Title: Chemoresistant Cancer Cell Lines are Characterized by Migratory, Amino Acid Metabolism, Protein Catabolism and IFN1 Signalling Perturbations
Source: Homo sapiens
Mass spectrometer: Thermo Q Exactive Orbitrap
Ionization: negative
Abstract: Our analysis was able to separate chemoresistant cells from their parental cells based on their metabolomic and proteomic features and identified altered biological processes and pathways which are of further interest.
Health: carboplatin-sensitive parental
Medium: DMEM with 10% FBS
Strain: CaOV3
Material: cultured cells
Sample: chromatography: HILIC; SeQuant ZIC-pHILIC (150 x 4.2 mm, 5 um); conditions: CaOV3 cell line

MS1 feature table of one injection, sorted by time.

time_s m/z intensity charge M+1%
668 148.0660 7.0e5 - -
668 148.0274 6.0e5 - -
669 245.9416 3.4e6 - -
669 256.0936 3.3e6 1 10
669 239.0591 2.6e6 - -
669 158.0819 1.4e6 - -
669 154.0571 7.2e5 - -
669 319.0760 5.8e5 - -
669 361.0134 5.6e5 - -
670 194.8683 3.2e6 - -
670 285.7990 1.5e6 - -
670 227.9761 1.4e6 - -
670 171.0660 1.1e6 - -
670 677.4958 7.9e5 1 45
670 369.1328 7.4e5 - -
670 334.8743 6.8e5 - -
670 287.7973 6.0e5 - -
670 563.5602 5.6e5 - -
671 196.8665 2.8e6 - -
671 247.9393 2.3e6 - -
671 303.7649 1.6e6 - -
671 293.1755 7.4e5 - -
671 349.1245 6.0e5 - -
672 425.1771 2.5e6 1 20
672 192.0332 1.4e6 - -
672 232.0644 1.1e6 - -
672 154.0872 5.6e5 - -
672 374.1144 5.4e5 - -
673 259.1294 1.9e6 - -
673 308.0983 1.1e6 - -
673 784.1485 9.3e5 - -
673 487.3048 8.9e5 1 42
673 226.1638 5.3e5 - -
674 352.1330 1.1e6 - -
675 336.8724 5.6e5 - -
676 472.6296 1.9e6 - -
676 301.7669 1.1e6 - -
676 598.3836 8.7e5 - -
676 392.6973 7.6e5 - -
676 455.1332 5.3e5 - -
677 474.6275 2.2e6 - -
677 293.0991 1.3e6 - -
677 89.0336 1.1e6 - -
677 145.0659 3.6e6 - -
677 89.0140 1.3e6 - -
677 305.7628 1.2e6 - -
677 159.0658 1.1e6 - -
677 98.0245 9.8e5 - -
677 300.9807 7.8e5 - -
677 203.0509 6.9e5 - -
677 146.0337 6.1e5 - -
677 471.0910 5.6e5 - -
677 286.9385 5.5e5 - -
678 414.1696 1.3e6 - -
678 203.0569 6.3e5 - -
679 469.0928 1.2e6 - -
679 226.0830 7.7e5 - -
679 323.0552 7.4e5 - -
680 293.1137 1.4e6 - -
680 292.1033 8.2e5 - -
681 276.1087 6.3e5 - -
682 316.7260 4.0e6 - -
682 216.1132 3.2e6 - -
682 367.1353 2.0e6 - -
682 225.0640 1.7e6 - -
682 405.6585 1.2e6 - -
682 351.0685 7.5e5 - -
682 397.0913 7.4e5 - -
682 142.0657 6.4e5 - -
682 492.5932 6.4e5 - -
682 389.6909 6.3e5 - -
682 302.9783 5.4e5 - -
683 387.6929 3.1e6 - -
683 401.6628 2.4e6 - -
683 116.0502 1.8e6 - -
683 429.1532 1.6e6 - -
683 189.8645 7.0e5 - -
683 318.7237 6.2e5 - -
683 173.0562 5.6e5 - -
683 221.8113 5.5e5 - -
684 273.9005 7.5e5 - -
685 145.0251 1.0e6 - -
685 116.9346 7.2e5 - -
685 424.1723 6.3e5 - -
685 144.9756 5.4e5 - -
686 403.6608 2.0e6 - -
686 145.0981 1.2e6 - -
686 176.0714 1.1e6 - -
686 365.1189 9.2e5 - -
686 144.1713 8.9e5 - -
687 145.0729 3.5e6 - -
687 399.6652 1.1e6 - -
687 175.0610 7.5e5 - -
688 118.8968 7.6e5 - -
688 130.0920 6.7e5 - -
689 222.0979 8.5e5 - -
689 203.8239 6.2e5 - -
690 371.1219 1.0e6 - -
690 292.7499 6.6e5 - -
691 366.1400 3.4e6 - -
692 368.1556 1.6e6 - -
693 119.0349 1.7e6 - -
693 89.0341 1.0e6 - -
694 597.3857 1.3e6 - -
695 124.9909 1.8e6 - -
696 376.1172 7.4e5 - -
697 145.0154 1.6e6 - -
697 146.0739 1.1e6 - -
697 233.9828 6.3e5 - -
698 248.9241 2.2e6 - -
699 145.0827 2.2e6 - -
699 297.0837 2.1e6 - -
699 364.9802 1.3e6 - -
700 144.1699 3.1e6 - -
701 209.8273 2.6e6 - -
702 250.9219 1.7e6 - -
702 511.7446 1.5e6 - -
702 356.1378 1.5e6 - -
702 100.9853 9.2e5 - -
703 246.9439 1.4e6 - -
703 277.8526 1.3e6 - -
704 145.0215 4.0e6 - -
704 180.0338 1.1e6 - -
705 146.0820 3.1e6 - -
707 306.0577 1.8e6 - -
708 297.9034 1.6e6 - -
708 130.0826 1.1e6 - -
709 291.1082 3.9e6 - -
709 233.9828 1.8e6 - -
710 420.8138 4.5e6 - -
710 207.0505 2.7e6 - -
710 114.9361 1.4e6 - -
711 313.0899 3.2e6 - -
711 161.8840 2.3e6 - -
711 230.0277 2.1e6 - -
711 389.1192 2.0e6 - -
711 206.9718 1.5e6 - -
711 324.9142 1.5e6 - -
711 386.8355 1.2e6 - -
712 322.9154 1.2e6 - -
713 295.9048 2.3e6 - -
713 353.0296 1.8e6 - -
713 229.0329 1.3e6 - -
713 513.7420 1.2e6 - -
714 159.8862 3.6e6 - -
715 424.8097 4.2e6 - -
715 426.8078 1.3e6 - -
716 145.0036 4.4e6 - -
716 145.0789 3.2e6 - -
716 145.9398 2.9e6 - -
716 167.0321 3.1e6 - -
716 146.9651 1.8e6 - -
716 92.0675 8.0e5 - -
717 144.1705 3.6e6 - -
717 87.0085 1.1e6 - -
717 89.0153 7.2e5 - -
718 740.4932 2.3e6 - -
718 334.8830 2.0e6 - -
719 283.0779 2.2e6 - -
719 183.1388 1.1e6 - -
720 145.0978 3.3e6 - -
721 173.0562 1.2e6 - -
721 238.7561 6.4e5 - -
722 145.0217 2.2e6 - -
722 250.9218 1.7e6 - -
722 145.0823 1.3e6 - -
722 283.8009 8.8e5 - -
723 192.0331 6.4e5 - -
724 116.0842 2.1e6 - -
724 197.9925 1.2e6 - -
724 89.0306 7.0e5 - -
725 116.0551 1.7e6 - -
725 117.0688 1.4e6 - -
725 175.0609 7.6e5 - -
726 116.0788 2.2e6 - -
726 215.9675 2.1e6 - -
726 89.0294 7.3e5 - -
726 189.0766 7.3e5 - -
726 199.9910 5.9e5 - -
726 89.0172 5.4e5 - -
726 451.3278 3.7e6 - -
726 149.0451 3.0e6 - -
726 116.0801 2.6e6 - -
726 350.1561 8.8e5 - -
726 269.0542 7.8e5 - -
726 196.0038 7.5e5 - -
726 229.7906 5.9e5 - -
727 210.9907 4.5e6 1 6
727 302.9024 1.8e6 - -
727 122.0854 1.7e6 - -
727 677.4953 1.1e6 - -
727 306.8980 9.9e5 - -
727 295.0633 7.3e5 - -
727 156.0638 6.8e5 - -
727 204.0866 5.4e5 - -
727 199.1701 5.4e5 - -
728 143.0460 4.5e6 - -
728 304.9002 2.6e6 - -
728 138.8598 1.9e6 - -
728 326.0909 1.0e6 - -
728 393.8324 8.5e5 - -
729 195.9953 1.8e6 - -
729 227.2013 1.5e6 - -
729 96.9354 7.9e5 - -
729 245.1139 5.3e5 - -
730 213.9697 3.0e6 - -
730 371.2181 2.1e6 - -
730 234.0810 1.4e6 - -
730 452.3314 1.3e6 - -
730 232.0643 1.0e6 - -
730 330.9761 5.9e5 - -
731 513.3283 3.4e6 - -
731 116.0860 2.0e6 - -
731 116.0569 1.8e6 - -
731 116.0599 1.3e6 - -
731 414.1182 1.1e6 - -
731 154.0872 8.6e5 - -
731 116.0896 8.3e5 - -
731 89.0337 6.0e5 - -
732 739.4965 1.6e6 - -
732 118.0754 1.4e6 - -
732 276.7988 1.3e6 - -
732 176.0715 1.1e6 - -
733 225.1604 4.0e6 - -
733 274.8006 9.9e5 - -
733 89.0184 8.1e5 - -
734 105.0191 3.1e6 - -
734 206.0665 7.5e5 - -
735 277.9317 7.7e5 - -
735 145.0316 5.9e5 - -
735 279.9292 5.5e5 - -
736 290.0877 2.1e6 - -
736 96.9695 8.7e5 - -
736 152.9954 1.2e6 - -
736 170.9965 1.1e6 - -
736 226.1638 6.5e5 - -
737 589.1986 8.5e5 - -
739 585.2033 1.7e6 1 27
740 342.1186 4.4e6 1 19
744 342.0866 1.9e6 1 20
744 300.8868 7.4e5 - -
744 168.0775 6.5e5 - -
744 588.2031 6.0e5 - -
744 489.3027 5.4e5 - -
745 211.9542 1.3e6 - -
745 302.8848 9.7e5 - -
745 120.0696 6.8e5 - -
745 116.9343 6.7e5 - -
745 154.0483 6.3e5 - -
745 162.0405 6.0e5 - -
746 118.8968 1.6e6 - -
746 316.7259 3.6e6 - -
746 403.6608 2.0e6 - -
746 213.9519 9.7e5 - -
747 401.6628 2.1e6 - -
748 487.3047 1.3e6 1 32
748 301.7668 8.7e5 - -
750 387.6930 2.2e6 - -
750 399.6649 8.4e5 - -
751 216.8299 3.2e6 - -
751 400.1285 1.5e6 - -
751 303.7648 1.3e6 - -
751 305.7629 8.5e5 - -
751 318.7236 7.9e5 - -
751 476.6256 6.2e5 - -
754 188.9391 6.5e5 - -
755 385.6951 4.7e6 - -
755 298.7603 4.5e6 - -
755 236.7586 2.9e6 - -
755 381.6991 2.8e6 1 6
755 472.6295 9.9e5 - -
755 214.7976 7.9e5 - -
755 165.0190 7.2e5 - -
755 295.7678 6.5e5 - -
756 474.6276 1.1e6 - -
756 389.6910 5.6e5 - -
756 405.6585 1.1e6 - -
758 222.0979 4.0e6 - -
758 101.0241 1.2e6 - -
758 184.9677 6.2e5 - -
759 122.9672 8.4e5 - -
760 662.1007 1.2e6 - -
761 179.0558 2.1e6 - -
761 532.1066 6.3e5 - -
762 245.0428 3.2e6 - -
762 279.9623 5.7e5 - -
762 338.0849 5.6e5 - -
763 280.1033 4.5e6 - -
763 367.1046 9.5e5 - -
763 363.1527 5.8e5 - -
764 250.0926 1.4e6 - -
765 337.0943 5.9e5 - -
765 277.9647 5.8e5 - -
766 295.0837 8.6e5 - -
766 325.1761 6.5e5 - -
766 341.1710 2.6e6 - -
766 163.0392 1.6e6 - -
766 149.0450 1.4e6 - -
766 422.0540 1.2e6 - -
766 522.2444 9.6e5 - -
766 190.0936 9.3e5 - -
766 424.0522 8.2e5 - -
767 586.1770 2.0e6 - -
767 391.1533 8.5e5 - -
768 343.1223 2.9e6 - -
768 285.5361 1.6e6 - -
768 423.0578 1.0e6 - -
769 545.1742 1.3e6 - -
769 298.1296 8.7e5 - -
769 759.1779 7.1e5 - -
770 405.1032 3.8e6 - -
770 362.1433 1.4e6 - -
770 166.9573 9.2e5 - -
770 245.1142 8.2e5 - -
771 148.0582 2.6e6 - -
772 102.0639 3.0e6 - -
773 145.0064 3.6e6 - -
773 488.1769 2.2e6 - -
773 119.0501 9.6e5 - -
774 145.0246 4.6e6 - -
774 164.0383 2.5e6 - -
775 151.0606 4.9e6 - -
775 291.1083 3.6e6 - -
775 370.0879 2.4e6 - -
775 233.9831 1.9e6 - -
775 427.0848 1.1e6 - -
776 420.8140 2.7e6 - -
776 207.0505 2.0e6 - -
776 297.9034 1.7e6 - -
776 295.9048 1.5e6 - -
776 364.1008 1.4e6 - -
777 424.8103 2.5e6 - -
778 180.0747 1.5e6 - -
778 308.0986 1.5e6 - -
778 92.0673 9.9e5 - -
779 207.0246 5.1e6 - -
779 145.0031 3.6e6 - -
779 144.1708 3.0e6 - -
779 145.9377 3.0e6 - -
779 272.9965 1.3e6 - -
779 87.0084 7.7e5 - -
780 244.9465 4.8e6 - -
780 597.3863 1.1e6 - -
781 422.8119 4.1e6 - -
781 290.0876 3.1e6 - -
781 145.0979 2.2e6 - -
781 366.1398 2.0e6 - -
781 513.7432 9.0e5 - -
782 105.0191 4.5e6 - -
783 303.7648 1.5e6 - -
783 301.7668 9.6e5 - -
783 164.0713 6.5e5 - -
784 308.0124 2.9e6 1 22
784 227.2013 1.3e6 - -
784 413.9763 7.0e5 - -
784 326.0908 4.9e6 - -
785 128.0351 1.6e6 - -
786 348.0045 1.0e6 - -
786 348.0729 9.2e5 - -
786 487.3047 7.5e5 - -
788 187.8662 1.6e6 - -
788 514.3258 1.1e6 - -
788 472.6295 9.0e5 - -
788 399.6650 8.0e5 - -
788 318.7235 5.9e5 - -
789 296.0804 2.3e6 - -
789 173.0929 1.4e6 - -
789 117.0748 6.1e5 - -
789 739.4966 5.7e5 - -
791 405.6586 1.1e6 - -
791 206.8364 8.3e5 - -
791 96.9695 7.3e5 - -
791 214.7977 5.8e5 - -
792 234.7611 3.4e6 - -
792 230.7659 2.7e6 - -
792 381.6990 2.4e6 - -
792 401.6629 1.8e6 - -
792 451.3279 1.5e6 - -
792 297.7675 1.1e6 - -
792 474.6275 1.1e6 - -
792 315.7331 7.0e5 - -
793 383.6970 5.0e6 1 13
793 236.7586 1.3e6 - -
793 513.3282 1.1e6 - -
793 318.0628 5.3e5 - -
794 232.7634 4.6e6 - -
794 116.8993 4.3e6 - -
794 267.0247 1.9e6 - -
794 295.7693 1.3e6 - -
794 118.8968 1.2e6 - -
794 224.8028 1.2e6 - -
794 226.8008 8.8e5 - -
794 347.8851 7.4e5 - -
794 313.7351 6.8e5 - -
794 476.6254 6.5e5 - -
794 89.0145 5.3e5 - -
795 320.0915 1.9e6 1 16
795 287.0516 6.5e5 - -
795 342.0736 5.8e5 - -
796 289.0065 7.7e5 - -
